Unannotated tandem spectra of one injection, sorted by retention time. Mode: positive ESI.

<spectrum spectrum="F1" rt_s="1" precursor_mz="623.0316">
<masses>125.9918 269.9392 287.9488 289.9434 290.9284 291.9371 311.9501 329.9601 331.9528 333.9459 351.9614 352.9459 353.9540 373.9676 393.9701 395.9634 413.9760 415.9716 416.9672 455.9901 457.9814 475.9916 477.9887 478.9812 540.0071 541.0095 558.0170 559.0283 623.0319</masses>
<heights>4 5 5 8 4 6 4 5 13 4 9 3 6 4 26 5 16 14 4 20 7 23 43 5 100 15 35 5 91</heights>
</spectrum>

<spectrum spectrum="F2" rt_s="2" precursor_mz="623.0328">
<masses>125.9924 269.9369 287.9483 289.9400 290.9241 291.9385 309.9523 311.9470 329.9570 331.9520 333.9493 351.9579 352.9425 353.9548 393.9705 395.9666 413.9797 415.9706 455.9885 457.9839 475.9936 477.9891 478.9873 540.0053 541.0068 558.0179 559.0195 623.0323</masses>
<heights>6 5 6 6 5 5 4 5 4 11 4 10 4 5 25 4 16 14 21 5 23 42 5 100 12 35 4 83</heights>
</spectrum>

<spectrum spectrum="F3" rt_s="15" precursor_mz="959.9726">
<masses>104.1068 112.8983 114.8927 122.9236 124.9269 134.0210 149.9924 151.9529 165.9603 180.0030 181.9666 185.9626 201.9314 203.9372 210.0148 219.0241 221.0239 236.9933 241.9643 242.9266 253.9412 258.9003 264.8448 274.8672 275.9961 280.0913 285.9705 291.9697 296.0147 296.0665 297.0712 298.0322 343.9978 380.0920 476.9602 700.8935</masses>
<heights>12 23 10 26 9 11 21 15 20 16 13 10 27 9 10 11 12 25 11 9 9 13 10 10 10 43 10 17 13 100 11 10 9 9 12 10</heights>
</spectrum>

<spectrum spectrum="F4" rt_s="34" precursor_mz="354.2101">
<masses>101.0299 112.0915 117.0435 120.0768 121.0657 124.0437 128.0692 130.0519 132.1022 133.0835 133.1052 136.0770 138.0512 140.0688 153.1044 173.0751 173.1083 174.1003 177.0733 178.0721 184.0211 191.0883 192.0377 196.1018 209.1315 210.0508 212.1335 221.0731 224.0731 226.0792 248.0978 250.0598 307.1078 320.1391 352.1505 352.1841</masses>
<heights>3 3 3 3 3 3 3 13 100 4 6 6 4 4 3 3 3 3 3 13 3 4 4 3 3 3 3 3 6 3 4 3 3 3 3 4</heights>
</spectrum>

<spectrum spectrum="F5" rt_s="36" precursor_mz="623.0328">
<masses>267.9415 269.9371 274.9342 289.9402 290.9287 291.9377 329.9523 331.9526 333.9492 349.9598 351.9570 352.9413 353.9562 373.9618 391.9788 393.9700 395.9597 411.9841 413.9766 414.9690 415.9690 416.9558 455.9861 457.9814 475.9938 477.9880 478.9805 540.0073 541.0048 557.9382 558.0172 559.0265 623.0331</masses>
<heights>4 6 3 9 5 5 5 12 4 4 8 4 5 5 4 28 6 5 15 4 16 4 20 7 25 38 8 97 15 4 34 4 100</heights>
</spectrum>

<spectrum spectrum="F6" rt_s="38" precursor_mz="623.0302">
<masses>125.9920 204.9723 245.9350 274.9322 287.9498 289.9423 290.9257 291.9389 309.9543 329.9559 331.9540 333.9491 336.9452 349.9617 351.9582 352.9507 353.9554 354.9377 373.9644 393.9662 395.9679 413.9758 415.9700 455.9861 457.9874 475.9927 477.9880 478.9838 540.0062 541.0094 558.0193 559.0239 623.0342</masses>
<heights>4 4 4 4 4 8 5 4 4 4 12 6 4 4 10 4 6 4 5 24 5 19 16 22 6 24 40 4 100 11 35 5 100</heights>
</spectrum>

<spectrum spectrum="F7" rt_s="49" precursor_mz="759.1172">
<masses>121.0652 122.0663 138.0906 140.0704 140.0843 540.0005 621.8766 622.0287 622.9684 623.0356</masses>
<heights>41 4 9 3 4 2 4 100 4 17</heights>
</spectrum>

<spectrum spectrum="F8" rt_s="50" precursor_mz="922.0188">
<masses>104.0889 188.0737 276.1188 314.0804 327.0822 351.1758 677.9760 922.0167</masses>
<heights>3 3 3 3 3 3 4 100</heights>
</spectrum>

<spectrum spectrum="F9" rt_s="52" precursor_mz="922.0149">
<masses>188.0630 233.1140 300.1367 311.1227 678.0170 694.1956 789.9868 918.5410 922.0111</masses>
<heights>2 2 3 2 3 2 3 3 100</heights>
</spectrum>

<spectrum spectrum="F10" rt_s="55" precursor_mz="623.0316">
<masses>125.9905 269.9373 274.9318 287.9486 288.9341 289.9447 290.9240 291.9357 309.9495 311.9453 329.9596 331.9524 333.9476 351.9582 352.9406 353.9547 371.9719 373.9651 391.9776 393.9691 395.9677 413.9759 414.9656 415.9722 416.9591 455.9863 457.9868 475.9940 476.9952 477.9895 478.9886 540.0071 541.0096 558.0162 559.0178 623.0323</masses>
<heights>5 4 3 6 4 9 6 5 3 4 4 11 7 11 4 5 4 4 5 26 4 15 4 13 4 22 6 24 3 40 5 100 12 31 5 88</heights>
</spectrum>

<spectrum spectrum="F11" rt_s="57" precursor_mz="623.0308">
<masses>204.9727 247.9285 269.9426 274.9297 287.9464 289.9412 290.9241 291.9390 311.9451 329.9574 331.9525 333.9501 351.9622 352.9371 353.9516 373.9661 393.9703 395.9693 413.9762 415.9721 416.9595 455.9884 457.9802 475.9932 477.9882 478.9933 540.0053 541.0090 558.0162 559.0176 623.0319</masses>
<heights>4 3 4 4 3 6 5 6 4 4 12 4 9 3 4 4 20 5 11 15 4 17 7 23 38 5 100 12 34 5 96</heights>
</spectrum>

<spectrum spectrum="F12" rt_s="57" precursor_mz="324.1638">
<masses>110.0634 114.0393 118.0819 120.0820 121.0663 122.0522 126.0549 128.0464 138.0597 139.0417 140.0699 144.0623 150.0583 151.0358 152.0585 153.0720 158.0816 166.0602 166.0899 168.0654 180.0623 186.0723 187.0825 194.1077 204.0851 205.0911 210.0657 222.0957 233.0378 244.1007 246.0785 246.1019 251.0471 264.1112 265.1133 322.1596</masses>
<heights>5 6 7 29 7 5 31 6 7 8 13 8 10 5 18 10 10 5 6 18 8 100 8 8 51 8 5 19 27 8 6 9 8 18 8 7</heights>
</spectrum>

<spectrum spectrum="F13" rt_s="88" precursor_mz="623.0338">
<masses>204.9727 269.9380 287.9465 289.9435 290.9248 291.9377 329.9564 331.9534 351.9572 352.9418 353.9558 354.9382 373.9554 391.9750 393.9688 395.9670 413.9754 415.9725 455.9865 457.9861 475.9954 477.9878 478.9894 540.0059 541.0107 558.0174 559.0178 623.0330</masses>
<heights>4 4 4 8 4 5 4 13 10 3 5 4 4 4 24 4 15 17 20 6 26 40 5 100 11 34 4 98</heights>
</spectrum>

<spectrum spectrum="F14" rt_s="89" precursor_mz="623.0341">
<masses>125.9912 204.9749 245.9353 269.9381 274.9296 287.9454 289.9417 290.9287 291.9382 329.9563 331.9507 333.9423 349.9655 351.9578 352.9486 353.9581 373.9673 393.9693 395.9664 411.9785 413.9759 414.9648 415.9708 455.9862 457.9847 475.9933 476.9961 477.9887 478.9738 540.0053 541.0052 558.0184 559.0207 623.0312</masses>
<heights>4 3 4 5 3 4 7 4 5 3 12 4 3 8 4 7 5 25 4 3 15 3 15 20 6 23 4 42 6 100 12 32 5 86</heights>
</spectrum>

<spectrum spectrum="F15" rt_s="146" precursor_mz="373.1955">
<masses>122.0643 132.1008 134.0951 136.1103 144.0456 146.0543 146.1004 147.0792 147.1072 148.1109 149.1205 150.1271 164.1105 168.0656 171.1544 175.1274 176.1064 177.1438 189.1363 205.1328 209.1288 231.1483 253.0958 255.1463 260.0711 269.1457 271.1389 272.1533 273.1460 283.1478 289.1470 301.1494 319.1583 337.1810 355.1412 355.1688</masses>
<heights>10 7 14 6 6 6 10 8 11 100 11 10 8 6 7 30 7 8 6 13 6 7 8 10 6 7 10 12 6 10 9 15 11 9 7 6</heights>
</spectrum>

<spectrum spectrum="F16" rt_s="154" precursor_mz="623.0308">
<masses>125.9911 204.9719 287.9434 289.9391 290.9297 329.9522 331.9537 351.9594 353.9506 354.9421 373.9633 393.9691 395.9663 413.9763 415.9699 416.9606 455.9860 457.9814 475.9940 477.9881 478.9889 494.0087 540.0063 541.0078 558.0176 559.0228 623.0331</masses>
<heights>4 4 4 9 4 4 13 7 3 3 4 24 4 13 15 4 17 6 25 37 4 4 100 12 33 4 93</heights>
</spectrum>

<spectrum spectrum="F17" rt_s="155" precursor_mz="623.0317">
<masses>125.9923 204.9724 245.9385 269.9389 274.9331 287.9469 289.9415 290.9238 291.9356 309.9524 329.9572 331.9523 333.9455 351.9575 353.9553 371.9685 373.9610 391.9736 393.9689 395.9684 413.9740 415.9738 416.9572 455.9860 457.9804 475.9912 477.9896 478.9831 540.0059 541.0068 558.0139 559.0196 623.0314</masses>
<heights>4 4 3 5 4 5 7 4 5 4 5 10 5 9 7 4 5 4 24 6 14 13 4 20 8 25 43 4 100 12 31 4 94</heights>
</spectrum>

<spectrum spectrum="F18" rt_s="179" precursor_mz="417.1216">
<masses>105.0745 130.0529 138.0888 139.9996 140.0718 153.1069 160.0093 166.0413 170.0253 172.1159 174.1200 181.0526 188.0952 197.0960 211.0689 220.0619 223.1095 227.0996 236.1033 239.0716 240.0728 254.9739 255.0156 255.0641 256.0696 257.0710 271.0753 278.0900 293.1184 326.1909 347.1244 353.0704</masses>
<heights>4 3 3 4 4 3 4 7 4 4 4 3 3 3 5 4 4 4 4 22 9 5 10 100 18 5 3 4 4 4 4 3</heights>
</spectrum>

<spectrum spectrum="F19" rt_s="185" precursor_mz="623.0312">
<masses>287.9475 289.9423 290.9226 291.9367 311.9494 329.9606 331.9485 333.9453 351.9586 352.9467 353.9532 373.9635 391.9761 393.9681 395.9626 413.9761 415.9681 455.9882 457.9841 475.9921 477.9895 478.9896 540.0063 541.0091 558.0164 623.0313</masses>
<heights>4 6 5 5 4 5 13 4 11 4 5 5 4 22 4 13 15 21 7 23 42 4 94 12 37 100</heights>
</spectrum>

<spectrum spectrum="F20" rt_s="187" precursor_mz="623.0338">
<masses>269.9398 289.9435 290.9260 311.9409 329.9567 331.9518 333.9503 351.9616 352.9426 353.9561 373.9634 393.9703 395.9682 413.9733 415.9718 455.9856 457.9836 475.9941 477.9886 478.9939 540.0062 541.0126 558.0194 559.0159 623.0317</masses>
<heights>5 6 4 3 3 11 4 9 3 4 5 20 4 12 14 18 5 18 33 4 100 13 30 4 96</heights>
</spectrum>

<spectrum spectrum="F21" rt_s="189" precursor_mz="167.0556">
<masses>107.0508 109.0401 120.0816 132.9811 133.0108 144.0660 149.0476 151.0190 156.9953 167.0555</masses>
<heights>43 33 92 51 52 34 65 100 49 40</heights>
</spectrum>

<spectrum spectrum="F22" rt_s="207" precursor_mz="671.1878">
<masses>112.0875 114.1039 173.1386 175.1090 217.1304 255.0641 257.1634 258.1644 260.1117 319.1579 320.1630 327.0647 335.0156 337.0618 337.1688 338.1704 339.1714</masses>
<heights>2 2 3 3 2 20 6 3 3 13 4 2 7 3 100 20 2</heights>
</spectrum>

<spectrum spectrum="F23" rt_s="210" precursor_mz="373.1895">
<masses>108.0465 137.0648 147.0996 147.1119 148.1133 149.1190 151.0384 152.0670 162.0906 164.1095 166.0911 175.1234 176.1151 178.1225 184.1028 189.0708 190.1080 192.0914 193.1311 194.0781 213.1086 227.1165 230.1389 242.1094 271.1422 272.0905 273.1218 273.1681 277.0499 283.1394 301.1356 301.1524 319.1649 337.1760 357.1917 373.1920</masses>
<heights>11 12 12 13 100 14 9 10 9 13 10 18 9 9 12 9 10 10 18 15 9 12 12 11 11 9 28 11 13 14 9 11 35 15 11 14</heights>
</spectrum>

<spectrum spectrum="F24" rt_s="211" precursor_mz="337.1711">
<masses>114.1019 116.0723 128.0718 130.0966 136.0737 137.0207 158.0880 164.0770 175.1141 180.1030 181.0614 198.1120 199.0758 200.0763 209.1369 214.1074 216.1154 224.1021 227.0710 232.1070 236.1044 237.0541 242.0965 243.1062 255.0635 256.0703 257.0657 257.1550 260.1105 319.1683 337.1704</masses>
<heights>4 3 2 9 3 6 3 2 7 3 3 6 17 3 2 5 3 2 7 4 2 5 3 2 100 30 3 6 4 2 11</heights>
</spectrum>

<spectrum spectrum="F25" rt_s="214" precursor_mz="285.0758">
<masses>110.0777 130.0502 130.0673 144.0906 146.0472 147.0393 149.0937 151.0839 165.0594 168.0553 169.0695 178.0488 179.0287 180.0755 194.0905 195.0642 197.0555 198.0901 199.0819 199.1024 213.0558 214.0620 223.1389 225.0493 226.0533 229.0346 229.0893 230.0883 242.0578 243.0631 244.0555 253.0614 269.9926 270.0537 271.0576 285.0779</masses>
<heights>4 4 5 4 4 4 4 4 4 4 5 5 4 7 4 5 11 6 4 4 4 5 6 10 5 4 6 4 14 5 5 6 6 36 8 100</heights>
</spectrum>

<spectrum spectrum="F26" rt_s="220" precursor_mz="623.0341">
<masses>247.9323 269.9353 287.9469 289.9465 290.9295 291.9349 311.9535 329.9419 331.9541 333.9490 351.9597 353.9472 373.9564 391.9737 393.9697 395.9698 413.9735 415.9697 416.9641 455.9839 457.9856 475.9941 477.0017 477.9899 478.9908 539.8936 540.0048 541.0063 558.0165 559.0166 602.0251 623.0320</masses>
<heights>4 5 6 8 5 4 3 4 16 4 12 5 5 4 28 5 12 15 4 22 7 25 4 37 6 4 100 9 35 4 4 100</heights>
</spectrum>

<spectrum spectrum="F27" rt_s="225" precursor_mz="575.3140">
<masses>217.1591 233.1411 234.1499 449.3199 450.1638 450.2984 451.3017 452.3007 575.3137</masses>
<heights>1 1 1 1 1 27 8 1 100</heights>
</spectrum>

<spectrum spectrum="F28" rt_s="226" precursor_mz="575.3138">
<masses>126.0250 147.1086 168.0984 175.1201 175.1509 180.1039 199.1040 217.1561 218.1633 229.1542 233.1360 234.1462 253.2001 255.0615 319.1679 381.1301 449.3163 450.1394 450.1960 450.3000 451.3001 452.3053 462.2592 467.3308 558.2665 573.3090 575.3132</masses>
<heights>1 1 1 1 1 1 1 1 1 1 2 2 1 1 1 1 3 1 1 32 9 3 1 1 1 1 100</heights>
</spectrum>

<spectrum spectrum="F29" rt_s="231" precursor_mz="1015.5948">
<masses>208.0628 319.2401 337.2501 338.2551 339.2653 462.2653 463.2683 464.2798 465.2827 466.2838 478.2606 480.2757 481.2807 482.2851 483.2935 498.2876 499.2908 500.2966 516.2964 517.3006</masses>
<heights>2 2 14 4 2 100 30 56 16 4 2 52 15 10 3 24 7 3 13 4</heights>
</spectrum>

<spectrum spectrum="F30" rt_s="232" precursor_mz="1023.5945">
<masses>415.3109 448.2595 462.2711 463.2685 464.1616 464.2072 464.2845 465.2842 466.2648 467.2796 480.2772 481.2860 482.2924 483.2973 484.2909 495.2838 498.2858 499.2990 500.3019 501.3014 502.2857 504.2800 506.2796 516.2902 517.3080 520.2877 522.2068 522.2797 523.2967 524.2390 524.2930 525.2892 538.2733 553.2690 999.6035 1000.5939</masses>
<heights>3 3 10 11 5 9 100 26 11 4 10 8 37 15 4 4 9 6 12 3 5 4 5 10 3 3 3 19 10 3 5 3 6 4 5 4</heights>
</spectrum>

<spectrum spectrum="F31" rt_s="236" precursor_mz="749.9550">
<masses>251.1590 252.1633 339.2658 464.2799 465.2841 466.2807 482.2925 483.2941 500.2981</masses>
<heights>27 3 4 100 32 9 13 4 2</heights>
</spectrum>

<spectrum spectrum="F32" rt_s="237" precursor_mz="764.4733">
<masses>181.1340 212.1263 229.1544 247.1644 265.1745 266.1777 339.2674 464.2813 465.2856 486.2523</masses>
<heights>3 3 8 11 100 13 2 17 6 3</heights>
</spectrum>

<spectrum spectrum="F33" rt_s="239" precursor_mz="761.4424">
<masses>201.1636 208.0643 229.1546 247.1655 265.1749 266.1776 339.2668 464.2815 465.2849 466.2811 482.2930 483.2946 486.2543 522.2841</masses>
<heights>3 3 3 4 64 5 5 100 31 10 6 2 4 3</heights>
</spectrum>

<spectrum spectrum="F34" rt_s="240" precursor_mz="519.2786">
<masses>126.0215 135.1171 147.1166 149.1323 161.1323 163.1482 175.1490 177.1268 189.1282 189.1644 201.1624 202.1675 208.0641 215.1775 288.1245 300.1272 302.1422 314.1398 316.1592 321.2581 339.2655 340.2701 354.1736 370.0966 382.2050 464.2819 465.2840 466.2824 483.2619 483.7525 486.2617 502.2278 503.2332 504.2332 505.2327 506.2239</masses>
<heights>9 3 3 4 7 4 8 3 3 4 19 3 10 8 6 3 6 5 2 6 19 4 3 3 3 92 28 9 3 2 4 100 29 11 3 3</heights>
</spectrum>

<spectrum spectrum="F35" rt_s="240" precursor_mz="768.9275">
<masses>201.1637 208.0628 215.1814 339.2658 464.2805 465.2845 466.2811 482.2901 483.2932 502.2272</masses>
<heights>3 2 2 5 100 31 9 6 2 7</heights>
</spectrum>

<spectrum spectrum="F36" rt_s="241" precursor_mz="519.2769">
<masses>121.1010 126.0220 135.1177 147.1153 148.0034 149.1307 161.1317 163.1498 175.1145 175.1485 177.1245 189.1637 201.1641 202.1683 208.0638 215.1791 243.2078 288.1262 300.1246 302.1415 314.1393 316.1553 321.2580 339.2661 340.2703 354.1721 370.0938 382.2017 464.2806 465.2846 466.2803 486.2578 502.2271 503.2321 504.2253 506.2229</masses>
<heights>2 11 3 3 2 5 8 5 3 12 3 3 23 4 11 10 3 4 2 7 3 2 5 17 2 5 4 4 90 28 9 3 100 29 9 2</heights>
</spectrum>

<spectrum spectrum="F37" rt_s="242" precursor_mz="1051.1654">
<masses>103.1226 464.2808 465.2839 466.2834 482.2908 483.2987 484.2929 500.3033 501.3051 602.4191 603.4241 604.4211 605.4177 999.6003 1000.6097 1001.6104</masses>
<heights>7 65 19 7 33 10 3 14 5 100 39 12 3 11 7 3</heights>
</spectrum>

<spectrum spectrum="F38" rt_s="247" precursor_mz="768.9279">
<masses>126.0228 201.1621 208.0625 215.1804 265.1739 266.1829 339.2671 340.2634 464.2795 465.2859 466.2844 467.2915 482.2920 502.2258 503.2356</masses>
<heights>2 3 3 2 8 2 6 3 100 26 9 2 6 7 3</heights>
</spectrum>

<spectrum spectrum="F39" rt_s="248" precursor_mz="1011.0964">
<masses>464.2805 465.2850 466.2801 467.2896 482.2915 483.2480 483.2952 484.2898 500.3031 501.3107 504.2728 522.2851 523.2910 524.2510 524.2931 525.2933 981.5942 985.5484 999.6095 1000.6088 1001.5941</masses>
<heights>100 32 11 2 41 3 14 4 13 5 5 50 16 2 4 2 2 2 7 5 3</heights>
</spectrum>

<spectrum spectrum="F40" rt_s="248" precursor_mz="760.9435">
<masses>201.1621 265.1749 339.2667 382.2030 464.2812 465.2138 465.2815 466.2787 482.2959 483.2984 486.2627 487.2727 504.2757 505.2867 522.2833 523.2831 524.2919</masses>
<heights>3 16 3 2 100 3 25 10 11 5 14 4 15 4 33 8 4</heights>
</spectrum>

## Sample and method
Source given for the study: animalia
Instrument: maXis
Preparation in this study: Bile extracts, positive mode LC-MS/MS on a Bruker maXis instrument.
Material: bile
Method: positive mode LC-MS/MS, maXis
Dataset: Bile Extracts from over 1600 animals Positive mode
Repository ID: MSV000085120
